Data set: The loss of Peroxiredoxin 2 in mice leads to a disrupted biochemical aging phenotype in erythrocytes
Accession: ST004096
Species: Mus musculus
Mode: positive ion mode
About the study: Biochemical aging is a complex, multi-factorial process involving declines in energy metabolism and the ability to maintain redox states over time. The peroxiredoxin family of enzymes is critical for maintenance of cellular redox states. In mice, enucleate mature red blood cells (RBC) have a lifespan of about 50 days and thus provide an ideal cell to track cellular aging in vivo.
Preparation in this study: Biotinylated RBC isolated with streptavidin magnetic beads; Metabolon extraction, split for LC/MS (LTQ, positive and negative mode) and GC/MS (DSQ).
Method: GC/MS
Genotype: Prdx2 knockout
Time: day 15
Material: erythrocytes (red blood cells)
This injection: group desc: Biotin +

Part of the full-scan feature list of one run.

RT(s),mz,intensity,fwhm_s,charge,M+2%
996,356.1,6.9e4,4,-,-
996,71.4,5.9e4,2,-,-
996,339.2,5.8e4,1,-,-
996,114.9,5.7e4,2,-,-
996,210.1,8.7e4,2,-,-
996,134.1,7.4e4,1,-,-
996,253.2,6.7e4,1,-,-
997,132.2,7.2e4,2,-,-
997,326.0,7.7e4,3,-,-
997,340.2,6.9e4,3,-,-
997,206.0,1.9e5,3,-,-
998,96.5,6.4e4,2,-,-
998,284.1,5.7e4,2,-,-
998,343.3,6.5e4,3,-,-
998,401.1,6.5e4,2,-,-
998,249.1,1.2e5,2,1,-
999,329.1,6.5e4,2,-,-
999,266.2,8.7e4,3,-,-
999,324.6,9.0e4,2,-,-
999,163.1,7.2e4,2,-,-
999,76.3,6.1e4,1,-,-
1000,251.1,7.5e4,2,-,-
1000,431.1,7.1e4,5,-,-
1000,354.5,7.2e4,1,-,-
1000,145.6,5.8e4,1,-,-
1001,204.4,1.2e5,2,-,-
1001,339.2,5.9e4,1,-,-
1001,340.2,9.1e4,3,-,-
1001,71.1,6.0e4,2,-,-
1001,145.0,5.8e4,2,-,-
1001,192.9,1.0e5,1,-,-
1001,131.2,7.1e4,1,-,-
1001,222.3,6.4e4,1,-,-
1002,357.2,7.4e4,1,-,-
1002,266.4,6.5e4,3,-,-
1002,78.0,6.1e4,5,-,-
1002,119.0,8.4e4,3,-,-
1002,195.1,6.5e4,1,-,-
1002,189.6,5.6e4,2,-,-
1002,190.4,7.8e4,1,-,-
